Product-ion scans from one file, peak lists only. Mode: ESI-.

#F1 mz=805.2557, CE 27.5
Abundant, >40% at m/z 151.003; 178.998; 191.055; 805.254.
Less abundant, 10-40% at m/z 59.013; 71.012; 85.028; 93.033; 96.959; 107.013; 124.016; 152.011; 169.013; 173.045; 181.050; 233.082; 257.128; 301.120; 311.129; 329.140.
Low abundance, <10% at m/z 63.023; 65.002; 125.023; 165.054; 195.065; 203.034; 299.019; 493.149.

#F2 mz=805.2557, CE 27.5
Abundant, >40% at m/z 151.003; 178.998; 191.055; 805.254.
Less abundant, 10-40% at m/z 59.013; 71.012; 85.028; 93.033; 96.959; 107.013; 124.016; 152.011; 169.013; 173.045; 181.050; 233.082; 257.128; 301.120; 311.129; 329.140.
Low abundance, <10% at m/z 63.023; 65.002; 125.023; 165.054; 195.065; 203.034; 299.019; 493.149.

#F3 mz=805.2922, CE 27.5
Abundant, >40% at m/z 165.018; 180.042; 195.065; 225.076; 417.155; 595.218.
Less abundant, 10-40% at m/z 137.023; 166.026; 179.034; 181.050; 191.055; 210.053; 643.239.
Low abundance, <10% at m/z 71.012; 85.028; 93.033; 109.028; 151.003; 151.039; 165.055; 192.042; 194.058; 205.050; 207.065; 223.061; 387.152; 596.222; 644.244.

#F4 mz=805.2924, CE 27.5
Abundant, >40% at m/z 165.018; 180.042; 181.050; 195.065; 225.076; 417.155; 595.218.
Less abundant, 10-40% at m/z 137.023; 151.003; 166.026; 179.034; 191.055; 210.053; 643.239.
Low abundance, <10% at m/z 109.028; 151.039; 165.055; 167.034; 194.058; 196.069; 205.050; 220.073; 387.107; 387.146; 402.131; 416.147; 418.159; 596.221.

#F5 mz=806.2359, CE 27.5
Abundant, >40% at m/z 373.114.
Less abundant, 10-40% at m/z 59.013; 69.033; 71.012; 89.023; 97.028; 138.019; 149.060; 193.050; 374.117.
Low abundance, <10% at m/z 85.028; 87.008; 93.033; 101.023; 105.033; 108.021; 113.023; 119.034; 121.029; 123.044; 167.071; 179.056; 191.055; 194.053.

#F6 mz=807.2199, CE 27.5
Abundant, >40% at m/z 191.055.
Low abundance, <10% at m/z 59.012; 71.013; 85.028; 87.007; 93.033; 115.002; 127.039; 175.024; 192.059; 631.187.

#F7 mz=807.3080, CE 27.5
Abundant, >40% at m/z 165.018; 180.042; 195.065; 225.076.
Less abundant, 10-40% at m/z 137.023; 179.034; 191.055; 194.058; 205.086; 210.053; 223.060; 389.160; 567.223; 615.244; 645.255.
Low abundance, <10% at m/z 93.033; 149.023; 151.039; 163.039; 164.047; 175.039; 177.055; 179.070; 181.049; 190.062; 191.071; 207.065; 208.037.

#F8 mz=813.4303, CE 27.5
Abundant, >40% at m/z 80.964; 709.384.
Less abundant, 10-40% at m/z 71.012; 79.956; 94.979; 164.985; 225.007; 813.431.
Low abundance, <10% at m/z 61.987; 78.984; 85.028; 87.008; 101.023; 106.979; 122.975; 125.023; 134.975; 136.990; 148.990; 152.985; 206.996; 453.142; 710.387; 795.420.

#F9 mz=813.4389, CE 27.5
Abundant, >40% at m/z 78.958; 209.118; 255.233; 813.439.
Less abundant, 10-40% at m/z 80.964; 96.968; 152.995; 241.011; 709.386.
Low abundance, <10% at m/z 71.012; 78.984; 79.956; 83.049; 84.020; 94.979; 134.974; 163.112; 164.986; 165.127; 210.121; 223.001; 225.008; 227.128; 256.236; 553.278; 710.388; 781.416; 795.419.

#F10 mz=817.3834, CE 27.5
Abundant, >40% at m/z 59.012; 141.016.
Less abundant, 10-40% at m/z 397.135.
Low abundance, <10% at m/z 61.987; 71.012; 89.023; 277.217; 359.220; 419.117; 437.127.

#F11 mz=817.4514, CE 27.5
Abundant, >40% at m/z 817.454.
Less abundant, 10-40% at m/z 59.012; 61.987; 71.012; 96.959; 191.056; 781.479.
Low abundance, <10% at m/z 73.028; 80.964; 85.028; 88.987; 89.023; 94.009; 97.029; 101.023; 113.024; 159.919; 164.985; 173.044; 207.103; 209.118; 211.134; 225.112; 299.083; 397.135; 645.899.

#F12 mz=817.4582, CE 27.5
Abundant, >40% at m/z 59.012; 191.055; 817.460.
Less abundant, 10-40% at m/z 71.012; 85.028; 89.023; 93.033; 96.959; 101.023; 113.023.
Low abundance, <10% at m/z 61.987; 73.028; 83.012; 87.007; 95.013; 99.008; 109.028; 111.044; 119.034; 125.023; 150.068; 155.034; 161.045; 164.071; 173.045; 209.118; 225.112; 595.392.

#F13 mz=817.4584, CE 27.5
Abundant, >40% at m/z 817.459.
Less abundant, 10-40% at m/z 59.012; 71.012; 85.028; 89.023; 101.023; 113.023; 191.055; 209.118.
Low abundance, <10% at m/z 61.987; 69.033; 72.992; 73.028; 83.013; 87.008; 93.033; 95.012; 96.959; 99.008; 119.034; 135.044; 155.034; 161.044; 173.045; 227.128; 397.136; 595.387; 757.436.

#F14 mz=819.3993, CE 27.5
Abundant, >40% at m/z 59.012; 141.016.
Less abundant, 10-40% at m/z 397.135.
Low abundance, <10% at m/z 71.013; 279.232; 361.237; 415.147; 419.117; 437.128; 699.356.

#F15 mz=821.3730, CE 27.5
Abundant, >40% at m/z 71.013; 207.102; 209.117; 225.113.
Less abundant, 10-40% at m/z 59.012; 61.987; 70.943; 80.964; 83.049; 93.033; 109.065; 163.112; 171.102; 191.055; 199.096; 201.112; 205.087; 223.097; 227.129; 235.081; 253.093; 461.203; 607.277; 625.284; 651.300; 669.314; 687.329; 821.380.

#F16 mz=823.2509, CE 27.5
Abundant, >40% at m/z 59.012; 71.012; 85.028; 89.023; 101.023; 119.034; 121.028; 179.055; 195.065; 223.061; 239.055; 371.098; 403.124; 419.120.
Less abundant, 10-40% at m/z 67.018; 69.033; 95.049; 111.007; 113.023; 123.044; 127.039; 135.044; 139.003; 161.045; 165.055; 169.014; 191.055; 387.093.

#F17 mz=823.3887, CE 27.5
Abundant, >40% at m/z 209.118.
Less abundant, 10-40% at m/z 71.013; 171.102; 191.055; 199.096; 207.102; 225.112; 227.128; 253.092; 823.389.
Low abundance, <10% at m/z 59.012; 61.987; 64.083; 77.042; 96.959; 101.023; 109.065; 113.060; 163.111; 202.804; 235.083; 240.280; 282.015; 461.200; 639.164; 671.326; 672.331.

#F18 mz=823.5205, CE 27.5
Abundant, >40% at m/z 209.118; 309.206.
Less abundant, 10-40% at m/z 151.112; 165.127; 181.122; 191.107; 277.217; 291.196.
Low abundance, <10% at m/z 59.012; 69.033; 71.012; 83.049; 97.065; 111.081; 113.096; 125.096; 163.112; 179.107; 191.055; 210.122; 211.134; 227.128; 247.206; 263.201; 265.217; 281.212; 309.172; 310.208.

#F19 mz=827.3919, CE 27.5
Abundant, >40% at m/z 125.096; 187.097; 795.365.
Less abundant, 10-40% at m/z 59.012; 71.013; 89.023; 97.065; 101.023; 191.055; 209.118; 796.368.
Low abundance, <10% at m/z 83.049; 85.028; 87.008; 93.033; 96.959; 113.023; 123.080; 126.099; 161.044; 163.112; 169.086; 173.045; 188.100; 221.066; 585.236; 777.357; 827.393.

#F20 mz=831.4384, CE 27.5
Abundant, >40% at m/z 150.068; 179.107; 507.332; 831.438.
Less abundant, 10-40% at m/z 163.076; 164.083; 191.055; 327.217; 506.324; 669.385.
Low abundance, <10% at m/z 59.012; 71.012; 85.028; 89.023; 93.033; 96.959; 101.023; 113.023; 135.044; 149.060; 162.068; 171.102; 173.045; 177.091; 489.322; 508.335; 521.348; 670.388.

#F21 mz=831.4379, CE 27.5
Abundant, >40% at m/z 150.068; 507.332; 831.438.
Less abundant, 10-40% at m/z 163.076; 164.083; 179.107; 191.055; 327.217; 506.324; 669.385.
Low abundance, <10% at m/z 59.012; 71.012; 85.028; 93.033; 96.959; 125.096; 135.044; 151.071; 162.067; 171.102; 173.045; 177.091; 489.318; 508.339; 521.349; 651.374; 670.388; 799.307.

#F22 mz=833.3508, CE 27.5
Abundant, >40% at m/z 59.012; 713.305.
Less abundant, 10-40% at m/z 71.013; 75.007; 96.959; 156.990; 209.118; 277.216; 397.135; 407.174; 415.145; 453.092.
Low abundance, <10% at m/z 61.987; 80.964; 87.007; 89.023; 101.023; 113.023; 116.985; 118.965; 146.961; 157.011; 191.055; 225.112; 361.044; 435.081; 675.360; 714.313.

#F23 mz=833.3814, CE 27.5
Abundant, >40% at m/z 207.102; 209.118.
Less abundant, 10-40% at m/z 59.012; 71.012; 83.049; 89.023; 101.023; 109.065; 163.112; 191.055; 225.113; 227.129; 397.135; 797.358; 815.371; 833.379.
Low abundance, <10% at m/z 85.028; 87.008; 96.959; 97.028; 113.023; 119.034; 125.023; 179.055; 235.081; 415.145; 605.245; 623.254.

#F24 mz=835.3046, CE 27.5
Abundant, >40% at m/z 59.012; 134.060; 191.055; 759.287; 835.304.
Less abundant, 10-40% at m/z 71.012; 85.028; 89.023; 93.033; 95.012; 101.023; 113.023; 155.034; 173.045; 209.118; 432.156; 444.157; 760.292; 791.316; 803.275.
Low abundance, <10% at m/z 87.007; 88.987; 106.065; 119.034; 122.060; 135.044; 152.071; 414.146.

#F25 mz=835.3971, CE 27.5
Abundant, >40% at m/z 209.118.
Less abundant, 10-40% at m/z 227.128; 397.135.
Low abundance, <10% at m/z 59.012; 71.012; 83.049; 85.028; 87.008; 89.023; 101.023; 113.023; 125.023; 163.112; 165.128; 179.056; 191.055; 210.121; 235.082; 379.124; 415.145.

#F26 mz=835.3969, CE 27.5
Abundant, >40% at m/z 209.118.
Less abundant, 10-40% at m/z 227.128; 397.135.
Low abundance, <10% at m/z 59.012; 71.012; 83.049; 85.028; 87.007; 89.023; 101.023; 113.023; 125.023; 163.112; 165.128; 191.055; 210.121; 235.082; 379.124; 415.146.

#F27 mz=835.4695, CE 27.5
Abundant, >40% at m/z 199.097; 255.233; 397.135.
Less abundant, 10-40% at m/z 59.012; 71.012; 73.028; 89.023; 101.023; 113.023; 171.102; 415.145; 835.471.
Low abundance, <10% at m/z 85.028; 87.007; 97.028; 119.034; 125.024; 125.096; 137.097; 155.107; 179.055; 181.087; 200.101; 235.082; 379.123; 579.228; 597.242; 653.375.

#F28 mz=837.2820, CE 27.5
Abundant, >40% at m/z 135.044.
Less abundant, 10-40% at m/z 151.039; 179.034; 191.055; 308.090; 352.080.
Low abundance, <10% at m/z 71.013; 85.028; 93.033; 96.959; 108.020; 109.028; 121.028; 124.015; 125.023; 134.036; 136.047; 150.031; 173.045; 180.042; 257.082; 290.080; 307.082; 327.217; 353.084; 435.095; 449.144; 837.282.

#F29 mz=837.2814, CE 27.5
Abundant, >40% at m/z 191.055.
Less abundant, 10-40% at m/z 187.076; 257.082.
Low abundance, <10% at m/z 85.028; 87.007; 93.033; 127.039; 173.045; 192.059; 215.071; 449.145.

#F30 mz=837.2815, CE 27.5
Abundant, >40% at m/z 191.055.
Less abundant, 10-40% at m/z 187.076; 257.082.
Low abundance, <10% at m/z 85.028; 87.007; 93.033; 127.039; 135.044; 172.052; 173.045; 192.059; 215.071; 227.035; 228.042; 449.145; 837.282.

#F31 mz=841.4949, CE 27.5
Abundant, >40% at m/z 59.012; 71.012; 101.023; 781.474.
Less abundant, 10-40% at m/z 73.028; 85.028; 89.023; 113.023; 119.034; 161.045; 619.422; 782.476.
Low abundance, <10% at m/z 72.992; 83.012; 87.008; 95.013; 96.959; 97.028; 99.008; 125.023; 131.034; 143.034; 179.055; 191.056; 221.066; 309.206; 323.099; 357.278.

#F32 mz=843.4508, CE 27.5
Abundant, >40% at m/z 171.102; 255.232; 397.134; 843.450.
Less abundant, 10-40% at m/z 59.013; 71.012; 100.892; 101.023; 161.045; 379.126; 415.145; 653.369; 757.278; 781.635.
Low abundance, <10% at m/z 89.023; 321.936.

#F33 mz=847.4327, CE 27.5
Abundant, >40% at m/z 150.068; 201.112; 365.233; 527.286.
Less abundant, 10-40% at m/z 163.075; 179.107; 350.210; 364.225; 847.433.
Low abundance, <10% at m/z 59.012; 71.012; 73.028; 87.044; 96.959; 97.065; 125.096; 139.075; 157.086; 164.083; 178.099; 191.055; 202.116; 223.097; 320.198; 321.207; 366.236; 483.260; 528.288.

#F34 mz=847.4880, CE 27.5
Abundant, >40% at m/z 80.964; 847.487.
Less abundant, 10-40% at m/z 79.956; 94.980; 164.985; 225.007.
Low abundance, <10% at m/z 71.013; 78.985; 85.028; 87.007; 97.028; 101.023; 106.980; 122.975; 125.023; 134.975; 136.990; 148.991; 152.985; 206.997; 255.232; 591.248.

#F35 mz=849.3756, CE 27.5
Abundant, >40% at m/z 191.055; 209.118; 849.376.
Less abundant, 10-40% at m/z 59.012; 71.013; 83.049; 85.028; 89.023; 93.033; 101.023; 169.122; 197.118; 227.128; 397.135.
Low abundance, <10% at m/z 69.909; 81.033; 87.007; 96.959; 97.028; 111.044; 113.023; 125.023; 135.044; 163.112; 171.102; 173.045; 223.097; 415.144.

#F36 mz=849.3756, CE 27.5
Abundant, >40% at m/z 197.118; 209.118; 849.376.
Less abundant, 10-40% at m/z 59.012; 71.013; 89.023; 101.023; 191.055.
Low abundance, <10% at m/z 69.033; 73.028; 81.033; 83.049; 85.028; 87.008; 93.033; 96.959; 113.023; 125.096; 151.112; 161.096; 163.111; 165.127; 171.102; 179.107; 227.129; 241.108; 397.134; 831.367.

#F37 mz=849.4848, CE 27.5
Abundant, >40% at m/z 169.122; 255.232; 849.485.
Less abundant, 10-40% at m/z 59.012; 71.012; 101.023; 151.112.
Low abundance, <10% at m/z 69.033; 72.992; 73.028; 83.013; 85.028; 87.008; 89.023; 95.013; 95.049; 97.028; 97.065; 113.023; 119.034; 125.023; 170.127; 213.112; 221.065; 235.082; 256.237; 397.135; 593.242.

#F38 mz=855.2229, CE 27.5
Abundant, >40% at m/z 96.959.
Low abundance, <10% at m/z 79.956.

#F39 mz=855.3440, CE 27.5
Abundant, >40% at m/z 271.025; 300.027.
Less abundant, 10-40% at m/z 243.030; 255.030; 301.034; 855.343.
Low abundance, <10% at m/z 96.959; 107.013; 151.003; 178.998; 227.035; 254.022; 272.030; 299.019; 595.129.

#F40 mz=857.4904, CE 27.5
Abundant, >40% at m/z 71.013; 101.023; 797.469.
Less abundant, 10-40% at m/z 73.028; 85.028; 89.023; 113.023; 161.045; 179.055; 635.416; 798.470.
Low abundance, <10% at m/z 69.033; 72.992; 83.012; 87.007; 95.013; 96.959; 97.029; 99.008; 111.007; 119.034; 125.023; 143.034; 191.055; 221.066; 263.077; 323.098; 636.418.

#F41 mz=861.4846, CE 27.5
Abundant, >40% at m/z 225.113; 255.232; 397.135.
Less abundant, 10-40% at m/z 71.012; 89.023; 101.023; 109.065; 207.102; 415.145; 861.485.
Low abundance, <10% at m/z 73.028; 85.028; 87.008; 95.049; 97.028; 113.023; 119.034; 125.023; 161.044; 163.112; 179.055; 189.091; 226.115; 235.082; 256.236; 398.138; 605.245; 623.258.

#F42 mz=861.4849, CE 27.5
Abundant, >40% at m/z 207.102; 255.232; 397.135; 861.484.
Less abundant, 10-40% at m/z 71.013; 89.023; 97.028; 101.023; 109.065; 113.023; 163.112; 225.113; 415.146.
Low abundance, <10% at m/z 73.028; 85.028; 87.007; 99.007; 119.034; 125.023; 135.080; 161.044; 179.056; 208.105; 235.082; 256.236; 379.124; 605.247; 623.255.

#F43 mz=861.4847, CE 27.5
Abundant, >40% at m/z 207.102; 225.113; 255.233; 397.135; 861.484.
Less abundant, 10-40% at m/z 71.012; 89.023; 97.028; 101.023; 109.065; 113.023; 163.112; 415.145.
Low abundance, <10% at m/z 73.028; 81.033; 85.028; 87.007; 119.034; 125.023; 135.080; 161.044; 179.056; 208.105; 235.082; 256.236; 379.124; 605.244; 623.259.

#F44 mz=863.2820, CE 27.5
Abundant, >40% at m/z 71.012; 89.023; 101.023; 121.028; 179.056; 223.061.
Less abundant, 10-40% at m/z 68.997; 69.033; 95.049; 111.008; 113.023; 119.034; 123.044; 139.003; 165.055; 371.098; 403.124.
Low abundance, <10% at m/z 67.018; 72.992; 85.028; 127.039; 143.034; 147.044; 149.024; 161.045; 179.071; 181.050; 191.034.

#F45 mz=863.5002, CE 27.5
Abundant, >40% at m/z 209.118; 255.233.
Less abundant, 10-40% at m/z 71.013; 89.023; 101.023; 227.128; 397.135.
Low abundance, <10% at m/z 73.028; 83.049; 85.028; 87.007; 97.028; 113.023; 119.034; 125.023; 143.034; 161.045; 163.112; 165.128; 179.056; 210.121; 235.082; 256.237; 305.087; 379.124; 398.139; 415.146.

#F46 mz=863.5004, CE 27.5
Abundant, >40% at m/z 209.118; 255.233; 397.135.
Less abundant, 10-40% at m/z 71.012; 89.023; 101.023; 227.128.
Low abundance, <10% at m/z 73.028; 81.033; 83.013; 83.049; 85.028; 87.007; 97.028; 113.023; 119.034; 125.023; 143.034; 161.044; 163.112; 179.055; 210.121; 235.082; 256.236; 305.088; 379.124; 398.138; 415.145.

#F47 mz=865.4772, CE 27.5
Abundant, >40% at m/z 255.233; 865.481.
Less abundant, 10-40% at m/z 71.013; 80.964; 89.023; 101.023; 185.117; 209.118; 210.121; 256.236; 299.043; 397.135; 783.415.
Low abundance, <10% at m/z 75.007; 83.012; 83.049; 85.028; 87.007; 97.028; 113.023; 125.023; 163.112; 225.007; 227.128; 228.132; 255.206; 398.137; 399.139.

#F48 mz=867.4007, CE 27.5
Abundant, >40% at m/z 93.033; 173.045; 449.145.
Less abundant, 10-40% at m/z 67.018; 87.007; 111.044; 191.055.
Low abundance, <10% at m/z 60.992; 69.033; 71.012; 81.033; 83.049; 94.036; 99.007; 133.029; 134.036; 135.044; 155.034; 207.102; 225.113; 231.102; 275.092; 450.148.

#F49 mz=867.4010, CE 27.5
Abundant, >40% at m/z 93.033; 449.145.
Less abundant, 10-40% at m/z 67.018; 87.007; 111.044; 173.045; 191.055.
Low abundance, <10% at m/z 60.992; 69.033; 71.012; 81.033; 85.028; 94.037; 129.018; 133.028; 134.036; 135.044; 155.034; 162.031; 207.102; 209.117; 231.102; 275.092; 450.147.

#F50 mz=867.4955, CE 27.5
Abundant, >40% at m/z 171.102; 255.233; 397.135.
Less abundant, 10-40% at m/z 71.012; 89.023; 101.023; 379.124.
Low abundance, <10% at m/z 73.028; 85.028; 87.007; 97.028; 113.023; 119.034; 125.023; 143.034; 161.044; 172.105; 179.055; 235.081; 256.236; 305.088; 398.138; 415.146; 551.232; 569.246; 635.362; 653.375; 867.497.

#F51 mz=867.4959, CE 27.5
Abundant, >40% at m/z 171.102; 255.233; 867.496.
Less abundant, 10-40% at m/z 71.012; 79.956; 80.964; 89.023; 101.023; 169.122; 397.133.
Low abundance, <10% at m/z 61.987; 85.028; 87.008; 94.979; 97.028; 113.023; 119.034; 125.023; 151.112; 161.045; 164.985; 179.056; 225.007; 235.083; 256.237; 379.125; 764.400; 782.403.

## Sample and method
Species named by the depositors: Hydrangea macrophylla
MS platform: Q Exactive
Dataset: Reference metabolome of Hydrangea macrophylla, several tissues, redundant spectra removed
